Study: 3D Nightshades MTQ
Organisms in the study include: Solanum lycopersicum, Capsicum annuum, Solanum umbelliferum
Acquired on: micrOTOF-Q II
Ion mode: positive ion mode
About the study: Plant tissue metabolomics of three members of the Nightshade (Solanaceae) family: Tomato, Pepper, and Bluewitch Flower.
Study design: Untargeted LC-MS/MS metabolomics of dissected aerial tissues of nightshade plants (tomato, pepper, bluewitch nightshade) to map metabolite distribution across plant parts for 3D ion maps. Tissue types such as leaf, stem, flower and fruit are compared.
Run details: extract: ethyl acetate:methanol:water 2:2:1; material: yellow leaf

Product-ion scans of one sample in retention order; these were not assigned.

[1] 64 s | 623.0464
540.0046 [10000], 477.9871 [4136], 558.0121 [4039]
393.9702 [3251], 475.9896 [2707], 455.9873 [2051]
331.9557 [1809], 415.9727 [1550], 289.9432 [1430]
413.9738 [1416]

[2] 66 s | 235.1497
147.0441 [10000], 119.0472 [8999], 91.0516 [2131]
148.0472 [984], 120.0569 [801], 141.0703 [747]

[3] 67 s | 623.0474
540.0048 [10000], 558.0162 [4279], 477.9888 [3615]
413.9748 [2453], 455.9865 [2337], 393.9708 [2298]
331.9533 [1939], 541.0082 [1742], 475.9918 [1736]
289.9465 [1591]

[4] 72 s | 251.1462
163.0398 [10000], 135.0439 [6201], 145.0288 [3635]
117.0343 [2727], 164.0435 [1344], 146.0294 [677]
89.0397 [648], 90.0427 [464], 98.9763 [454]
107.0491 [454]

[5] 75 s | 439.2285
147.0438 [10000], 277.1661 [7939], 260.1396 [1987]
114.1040 [1378], 217.1323 [1176], 278.1675 [1136]
319.1758 [1022], 437.2274 [958], 148.0466 [891]
275.1071 [648]

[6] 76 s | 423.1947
421.1700 [10000], 261.1310 [4033], 163.0416 [3922]
244.0482 [2155], 125.0567 [1713], 313.2321 [1547]
304.1308 [1436], 407.1586 [1436]

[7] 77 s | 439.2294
147.0442 [10000], 277.1664 [9893], 260.1401 [3970]
278.1683 [1522], 218.1190 [1366], 114.1034 [1299]
319.1778 [1272], 217.1324 [1194], 437.2316 [909]
301.1659 [757]

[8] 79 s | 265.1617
145.0280 [10000], 117.0346 [5151], 149.0591 [3687]
177.0563 [3545], 146.0366 [927], 89.0369 [851]
178.0598 [709], 162.0327 [624], 121.0345 [416]
134.0381 [397]

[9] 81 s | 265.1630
145.0282 [10000], 117.0329 [4407], 177.0541 [3779]
149.0598 [2756], 146.0317 [695], 178.0599 [622]
134.0346 [546], 118.0342 [395], 89.0369 [357]

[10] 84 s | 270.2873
160.0508 [10000], 119.0828 [3979], 202.0486 [3011]

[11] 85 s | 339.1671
136.0734 [10000], 164.0691 [7280], 152.0679 [4431]
303.1319 [3101], 119.0480 [1857], 214.0920 [1414]
124.0771 [1329], 140.0725 [1140], 163.0498 [949]
260.1388 [781]

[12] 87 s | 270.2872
160.0487 [10000], 155.5362 [1689], 135.0414 [1644]

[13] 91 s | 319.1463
261.1329 [10000], 262.1362 [1584], 263.1330 [669]
126.0910 [613], 317.1560 [479], 217.0692 [424]
121.0835 [357], 183.0462 [346]

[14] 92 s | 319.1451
261.1307 [10000], 301.1217 [4099], 98.0528 [3796]
262.1278 [2350], 136.0684 [2289], 317.1177 [1748]
127.0837 [1507]

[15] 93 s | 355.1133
163.0396 [10000], 290.1017 [4497], 135.0437 [3450]
145.0268 [2905], 164.0425 [1526], 117.0323 [1508]
271.1043 [1383], 245.0917 [1301], 291.1060 [1292]
260.0953 [1139]

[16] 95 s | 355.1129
163.0395 [10000], 135.0433 [3411], 145.0272 [3030]
117.0337 [1906], 164.0428 [1131], 107.0517 [348]
136.0468 [324]

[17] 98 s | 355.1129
163.0393 [10000], 135.0434 [3152], 145.0269 [2625]
117.0333 [1372], 164.0417 [737]

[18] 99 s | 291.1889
147.0429 [10000], 119.0497 [3723], 218.1115 [2321]
148.0500 [1787], 91.0510 [1353], 217.1329 [1166]
151.0452 [782], 128.1142 [670], 235.1424 [633]
120.0517 [620]

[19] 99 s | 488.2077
308.1299 [10000], 326.1482 [3601], 309.1360 [1764]
145.0280 [1093], 163.0392 [1078], 103.0378 [1064]
290.1270 [962], 159.1129 [860], 327.1500 [831]
135.0748 [816]

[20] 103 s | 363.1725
305.1565 [10000], 271.1082 [4649], 243.1066 [3859]
287.1002 [3133], 229.0951 [2879], 306.1578 [2690]
245.0929 [2530], 299.1028 [2246], 248.1210 [2024]
253.0953 [1867]

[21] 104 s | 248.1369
121.0288 [10000], 93.0681 [7700], 110.0955 [4008]
91.0524 [3329], 122.0327 [1130], 94.0730 [560]
111.1055 [328]

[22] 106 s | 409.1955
407.1858 [10000], 349.1865 [4463], 133.1012 [1172]
203.0536 [1060], 98.9700 [948], 125.0976 [850]
190.0319 [837], 159.0029 [767], 111.0429 [753]
323.1114 [753]

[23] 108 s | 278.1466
151.0403 [10000], 91.0522 [8270], 110.0956 [6417]
93.0681 [5770], 94.0713 [2284], 120.0830 [1759]

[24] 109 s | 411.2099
409.1835 [10000], 408.1916 [917]

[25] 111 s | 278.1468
151.0390 [10000], 93.0683 [3895], 110.0967 [2796]
91.0529 [1876], 152.0435 [642], 111.1002 [369]

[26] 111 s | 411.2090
409.1837 [10000], 408.1905 [974], 407.1877 [606]
350.1935 [305]

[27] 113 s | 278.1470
151.0401 [10000], 93.0684 [5107], 91.0497 [4802]
120.0796 [4675], 110.0961 [3377], 101.1059 [1644]

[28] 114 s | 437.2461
435.2191 [10000], 273.1657 [883], 120.0774 [438]
283.1109 [304]

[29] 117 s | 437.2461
435.2195 [10000], 273.1677 [1070]

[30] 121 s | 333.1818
291.1448 [10000], 259.1197 [4021], 302.1216 [2751]
284.1167 [2224], 260.1196 [1797], 245.0928 [1458]
230.0921 [1344], 119.0824 [792], 99.0457 [729]
127.0727 [729]

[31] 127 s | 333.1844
291.1456 [10000], 259.1180 [5732], 302.1239 [4922]
245.0912 [3596], 292.1452 [2095], 260.1212 [1957]
284.1127 [1897], 247.1048 [1818], 168.0858 [1127]
183.1012 [1067]

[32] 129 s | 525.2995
491.1669 [10000], 492.1706 [3433], 523.2647 [2603]
522.2592 [2477], 413.2389 [2407], 286.1052 [2246]
521.2565 [1648], 207.0712 [1589], 219.1025 [1428]
329.1190 [841]

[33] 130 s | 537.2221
135.1168 [10000], 133.1016 [7363], 211.1631 [7334]
137.0963 [7007], 193.1598 [6045], 109.0982 [5879]
481.2599 [5439], 151.1481 [5410], 175.1482 [4587]
95.0840 [3984]

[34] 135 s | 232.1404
91.0542 [10000], 93.0690 [9452], 110.0954 [6807]
105.0321 [5631], 106.0402 [1445], 92.0594 [1144]
160.1169 [1114], 111.0999 [1084]

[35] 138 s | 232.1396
105.0338 [10000], 93.0676 [9910], 91.0533 [7677]
110.0947 [5981], 106.0385 [1310], 111.0994 [1071]

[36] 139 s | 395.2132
203.0528 [10000], 393.1860 [7174], 133.1045 [4306]
291.1310 [4132], 120.0828 [2740], 175.1513 [2740]
315.1269 [2609], 119.0900 [2043], 204.0583 [2000]
273.1184 [1826]

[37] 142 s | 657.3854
124.1120 [10000], 654.3286 [6165], 476.3412 [5285]
323.1010 [4843], 308.1245 [4655], 655.3448 [4026]
142.1209 [3900], 393.1964 [3838], 458.3248 [3838]
207.0585 [3396]

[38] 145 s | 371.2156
137.0966 [10000], 133.0988 [7188], 135.0803 [3333]
121.0978 [3313], 107.0839 [2954], 151.1128 [2295]
149.1293 [2175], 209.1547 [1956], 191.1403 [1757]
165.1282 [1357]

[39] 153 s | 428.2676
425.2180 [10000], 265.1823 [4489], 247.1694 [3220]
107.0823 [2731], 109.1033 [2731], 136.0731 [2634]
138.0871 [2634], 99.0463 [2439], 147.1123 [2390]
196.0905 [2000]

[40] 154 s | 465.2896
301.0720 [10000], 303.1320 [5044], 302.0769 [1948]
285.1251 [1791], 463.2611 [1704], 304.1336 [1409]
257.1292 [956], 275.1412 [887], 199.1770 [870]
147.1152 [852]

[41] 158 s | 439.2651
263.2006 [10000], 203.0579 [6292], 261.1833 [5998]
201.0391 [4125], 262.1879 [2083], 217.1590 [1667]
135.1156 [1584], 149.1324 [1584], 437.2344 [1541]
307.1264 [1417]

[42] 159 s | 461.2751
301.0724 [10000], 458.3236 [1489], 459.2654 [1178]
133.1002 [905], 142.1213 [660], 221.1262 [632]
159.0928 [603], 243.1875 [556], 254.1529 [500]
98.0590 [452]

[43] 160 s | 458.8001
124.1123 [10000], 137.0945 [6186], 142.1208 [5579]
457.2365 [5579], 214.1763 [4144], 424.1883 [3757]
107.0888 [3204], 239.1432 [3039], 410.1858 [2817]
238.1420 [2706]

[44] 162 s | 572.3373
569.2894 [10000], 93.0677 [7539], 333.2035 [5500]
303.2263 [4885], 111.0740 [4385], 443.2384 [3961]
137.0964 [3885], 205.1217 [3846], 267.2087 [3770]
109.1013 [3539]

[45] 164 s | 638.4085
124.1123 [10000], 458.3242 [6062], 142.1218 [4962]
460.3400 [4060], 476.3355 [2513], 459.3291 [2205]
238.1466 [1722], 125.1152 [1547], 239.1515 [1391]
461.3497 [1306]

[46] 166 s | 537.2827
357.2023 [10000], 359.2179 [9982], 358.2062 [1834]
360.2216 [1734], 535.2551 [1147], 375.2117 [564]
203.0559 [416], 361.2271 [331]

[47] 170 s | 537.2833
357.2029 [10000], 359.2197 [5599], 535.2527 [4276]
358.2055 [1901], 355.1854 [1734], 203.0531 [1334]
360.2244 [1269], 361.2305 [997], 423.2319 [792]
519.2542 [595]

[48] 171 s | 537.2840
357.2022 [10000], 359.2194 [4660], 535.2498 [1817]
358.2079 [1621], 203.0530 [1448], 339.1914 [1077]
360.2203 [932], 423.2376 [899], 355.1885 [710]
361.2369 [467]

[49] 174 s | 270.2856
133.0978 [10000], 131.0900 [8413], 119.0801 [8184]
153.0527 [8184], 200.1596 [7045], 143.1029 [6363]
105.0697 [6139], 129.0674 [5682], 213.1520 [5682]

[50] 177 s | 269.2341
105.0694 [10000], 199.1502 [8154], 119.0882 [7393]
145.0972 [6958], 131.0903 [5542], 147.1207 [4783]
161.1308 [4783], 158.0906 [4673], 157.1039 [4456]
226.2541 [4456]

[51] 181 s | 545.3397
543.3117 [10000], 381.1103 [1726], 102.0677 [1621]
355.1243 [1368], 205.1550 [1221], 203.1068 [1158]
143.0915 [1074], 237.1570 [1074], 299.2041 [1074]
526.1867 [1074]

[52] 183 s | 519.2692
341.2069 [10000], 339.1907 [6196], 342.2127 [2176]
203.0633 [1902], 340.1923 [1454], 201.0392 [474]
343.2173 [460]

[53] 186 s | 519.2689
341.2082 [10000], 339.1931 [4831], 342.2122 [1533]
340.1951 [893], 343.2224 [775], 353.1569 [319]

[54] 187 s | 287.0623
107.0823 [10000], 119.0831 [9687], 95.0836 [8891]
121.1009 [5242], 124.0411 [4763], 269.2235 [4287]
213.1608 [4128]

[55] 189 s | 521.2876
343.2239 [10000], 341.2071 [6591], 519.2542 [6185]
345.2387 [3394], 344.2267 [2250], 342.2119 [2092]
339.1908 [2002], 203.0515 [1546], 275.1991 [771]
301.1172 [732]

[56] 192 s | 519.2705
341.2070 [10000], 339.1929 [6755], 342.2128 [2386]
340.1957 [1549], 203.0527 [1045], 517.3321 [673]
343.2216 [564], 357.2018 [408]

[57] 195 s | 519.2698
341.2086 [10000], 339.1921 [7570], 342.2118 [1918]
340.1966 [1722], 517.2433 [640], 343.2199 [519]
357.2027 [341]

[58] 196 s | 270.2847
119.0886 [10000], 95.0836 [8415], 105.0673 [7478]
130.0802 [7199], 133.1057 [5703], 145.0997 [5420]
147.1151 [5327], 227.1727 [5234], 142.0811 [5141]
173.1300 [5141]

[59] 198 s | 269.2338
119.0827 [10000], 145.1004 [6906], 143.0866 [6510]
105.0698 [6351], 107.0861 [5955], 161.1346 [5241]
171.1245 [4604], 121.0997 [4527], 157.0994 [4527]
213.1638 [4445]

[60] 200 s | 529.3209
527.3058 [10000], 269.2281 [8639], 173.1285 [8395]
526.2950 [8395], 145.1116 [8270], 109.0302 [6050]
121.0713 [6050], 159.1164 [5925], 109.0992 [5433]
119.0412 [5310]

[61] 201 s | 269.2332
157.1005 [10000], 107.0835 [7119], 121.1014 [6309]
119.0816 [6216], 173.1314 [5137], 159.1142 [5044]
199.1449 [4956], 91.0497 [4775], 213.1659 [4685]
171.1211 [3875]

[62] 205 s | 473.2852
471.2552 [10000], 345.1550 [5188], 293.2064 [2359]

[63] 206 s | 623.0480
540.0043 [10000], 477.9894 [3610], 558.0151 [3144]
393.9690 [2414], 475.9915 [2261], 455.9853 [2014]
331.9554 [1547], 541.0047 [1474], 413.9758 [1460]
289.9462 [1321]

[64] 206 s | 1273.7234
479.2599 [10000], 315.1925 [7290], 241.1062 [5820]
461.2488 [5566], 297.1838 [4924], 443.2405 [4199]
333.1998 [3582], 480.2683 [3496], 215.1099 [3091]
205.1243 [2708]

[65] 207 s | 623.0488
540.0040 [10000], 477.9880 [4199], 393.9697 [3099]
558.0182 [2662], 331.9518 [2154], 475.9893 [2095]
269.9379 [1877], 455.9863 [1809], 415.9700 [1800]
413.9741 [1629]

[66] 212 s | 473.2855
471.2570 [10000], 145.1001 [2500], 110.0912 [2360]
369.1224 [2360], 345.1496 [1274]

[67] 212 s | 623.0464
540.0045 [10000], 477.9898 [3764], 558.0164 [2752]
331.9534 [2731], 393.9677 [2633], 455.9867 [2261]
475.9885 [2185], 287.9482 [1368], 289.9452 [1313]
413.9801 [1273]

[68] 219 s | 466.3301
412.2827 [10000], 337.2519 [7690], 413.2861 [3594]
319.2410 [3491], 338.2545 [1978], 227.1495 [1633]
213.1629 [1235], 320.2452 [1017], 430.2921 [997]
209.1321 [834]

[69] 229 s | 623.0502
540.0035 [10000], 477.9901 [3258], 475.9911 [2455]
558.0145 [2382], 393.9710 [2329], 415.9714 [2173]
455.9894 [1637], 289.9426 [1446], 413.9771 [1446]
331.9543 [1387]

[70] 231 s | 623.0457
540.0055 [10000], 558.0156 [3843], 477.9878 [3115]
475.9925 [2511], 393.9716 [2247], 455.9894 [1881]
331.9543 [1837], 413.9764 [1549], 290.9291 [1331]
415.9699 [1154]

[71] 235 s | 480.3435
337.2526 [10000], 426.3000 [6279], 319.2423 [3494]
338.2566 [2600], 427.3048 [2463], 227.1514 [2200]
209.1375 [1604], 320.2452 [1512], 255.1746 [1329]
223.1445 [1317]

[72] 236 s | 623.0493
540.0032 [10000], 477.9890 [3416], 558.0153 [3389]
475.9919 [3333], 393.9681 [2623], 331.9532 [2522]
455.9867 [2121], 413.9752 [1904], 289.9445 [1900]
415.9714 [1732]

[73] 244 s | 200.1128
109.0523 [10000], 106.0640 [2181], 108.0447 [1597]
185.0861 [1097], 107.0702 [846], 196.0729 [656]
110.0542 [477], 155.0837 [441], 184.0694 [441]
181.0930 [381]

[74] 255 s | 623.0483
540.0062 [10000], 558.0142 [4053], 477.9898 [2945]
393.9700 [2312], 475.9942 [2241], 455.9903 [2054]
413.9759 [1860], 331.9562 [1749], 415.9770 [1698]
541.0049 [1192]

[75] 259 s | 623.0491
540.0053 [10000], 477.9871 [4158], 558.0167 [2904]
455.9897 [2438], 475.9902 [1849], 289.9409 [1502]
331.9526 [1309], 393.9739 [1258], 413.9757 [1232]
541.0065 [1193]

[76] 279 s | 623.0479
540.0051 [10000], 477.9907 [3571], 558.0174 [2751]
393.9704 [2130], 455.9878 [2047], 475.9907 [1649]
331.9536 [1415], 289.9437 [1282], 351.9652 [1135]
245.9411 [1082]

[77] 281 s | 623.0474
540.0040 [10000], 558.0154 [2931], 477.9880 [2737]
475.9919 [2572], 393.9667 [2232], 455.9853 [2085]
331.9538 [1622], 413.9702 [1464], 541.0035 [1251]
269.9380 [1067]

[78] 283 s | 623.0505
540.0030 [10000], 477.9880 [3247], 558.0135 [2907]
475.9940 [2692], 455.9874 [2229], 393.9671 [1894]
415.9692 [1667], 331.9528 [1549], 541.0035 [1533]
289.9418 [1369]

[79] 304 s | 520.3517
184.0747 [10000], 104.1061 [3335], 125.0007 [1549]
502.3302 [1467], 258.1082 [1041], 337.2733 [555]
503.3364 [438], 86.0950 [329], 185.0780 [329]

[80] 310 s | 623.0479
540.0046 [10000], 477.9915 [3482], 558.0172 [2599]
269.9373 [2110], 475.9947 [2078], 393.9717 [1993]
351.9601 [1891], 331.9524 [1685], 455.9860 [1609]
541.0111 [1335]

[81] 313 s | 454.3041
313.2732 [10000], 314.2769 [2081], 282.2806 [1193]

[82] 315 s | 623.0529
540.0036 [10000], 477.9896 [4438], 393.9661 [3440]
558.0127 [3142], 455.9848 [2880], 475.9937 [2092]
269.9358 [1497], 413.9778 [1477], 331.9549 [1422]
245.9358 [1363]

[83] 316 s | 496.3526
184.0743 [10000], 104.1062 [2710], 313.2738 [1594]
125.0001 [1541], 478.3286 [1188], 185.0770 [706]
258.1126 [497], 479.3320 [401], 314.2763 [332]

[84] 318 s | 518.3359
459.2468 [10000], 460.2537 [3093], 313.2762 [1941]
104.1038 [1154], 461.2373 [927], 347.1281 [647]
415.2440 [525]

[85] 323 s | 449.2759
337.2733 [10000], 112.9997 [2532], 338.2811 [1888]
95.0837 [1191], 169.0270 [762], 124.0876 [429]
339.2772 [418], 221.2009 [300]

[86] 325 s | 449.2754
112.9999 [10000], 337.2752 [9863], 169.0285 [2273]
338.2762 [2222], 95.0858 [898], 263.2408 [678]
93.0682 [533], 137.1312 [446], 339.2876 [427]
123.1148 [396]

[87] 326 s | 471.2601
337.2741 [10000], 338.2756 [5599], 377.2682 [3929]
134.9823 [3812], 453.2417 [2700], 209.0171 [1985]
439.2195 [1786], 278.2242 [1508], 119.0833 [1469]
454.2313 [1191]

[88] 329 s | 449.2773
337.2747 [10000], 112.9987 [4636], 338.2781 [2294]
449.2831 [2084], 169.0266 [1615], 109.0972 [1018]
194.9855 [695], 337.1547 [485], 107.0857 [468]

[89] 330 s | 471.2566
327.2855 [10000], 328.2891 [2827], 296.2989 [1564]
95.0838 [695], 337.2741 [663], 329.3033 [474]
134.9791 [458]

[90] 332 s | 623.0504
540.0032 [10000], 558.0152 [3328], 477.9879 [3234]
475.9892 [2601], 393.9686 [2252], 455.9872 [1773]
331.9538 [1530], 413.9795 [1457], 351.9598 [1448]
287.9472 [1269]

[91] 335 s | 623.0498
540.0020 [10000], 477.9902 [3753], 558.0121 [3580]
393.9703 [2569], 455.9896 [2464], 331.9542 [2191]
475.9921 [1833], 415.9749 [1761], 289.9442 [1670]
413.9760 [1223]

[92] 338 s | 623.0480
540.0031 [10000], 477.9872 [4274], 558.0184 [3217]
455.9907 [2863], 393.9761 [2545], 475.9931 [2464]
331.9542 [1865], 289.9421 [1748], 413.9774 [1581]
351.9593 [1414]

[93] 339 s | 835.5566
575.5019 [10000], 576.5029 [4890], 577.5126 [1281]
313.2754 [1199], 263.2361 [894], 239.2397 [685]
95.0846 [431], 109.0944 [418], 264.2400 [418]
314.2766 [381]

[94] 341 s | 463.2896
461.2788 [10000], 428.3093 [6785], 391.2133 [6071]
407.1995 [5712], 460.3205 [5178], 266.9731 [5000]

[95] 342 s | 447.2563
313.2734 [10000], 314.2741 [1980], 354.2722 [1565]
353.2597 [1214], 415.2114 [942], 123.1096 [878]
315.2666 [687], 323.1560 [655], 429.2397 [607]
354.9690 [591]

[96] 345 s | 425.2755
313.2732 [10000], 112.9997 [3982], 314.2788 [3660]
169.0288 [1531], 331.2180 [539], 315.2787 [348]
261.2101 [339], 326.2916 [331], 423.3243 [331]
293.1415 [322]

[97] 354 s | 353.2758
261.2219 [10000], 95.0851 [3948], 93.0687 [3162]
107.0847 [2585], 121.0993 [2207], 335.2547 [2010]
243.2111 [1774], 262.2261 [1699], 135.1174 [1632]
91.0528 [1591]

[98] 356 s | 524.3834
184.0730 [10000], 104.1066 [2688], 506.3585 [1855]
341.3049 [1534], 125.0007 [1218], 507.3593 [592]
258.1101 [571], 447.2767 [424], 448.2806 [390]
185.0725 [320]

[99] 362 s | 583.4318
491.3478 [10000], 492.3531 [3987], 147.0797 [1614]
221.1538 [1191], 157.0993 [1147], 265.1896 [1087]
119.0869 [1078], 145.1008 [906], 161.1294 [880]
175.1502 [880]

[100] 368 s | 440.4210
340.3211 [10000], 283.2640 [4697], 327.2866 [2961]
284.2630 [1575], 341.3218 [1548], 102.0917 [1130]
328.2938 [1050], 300.2872 [781]
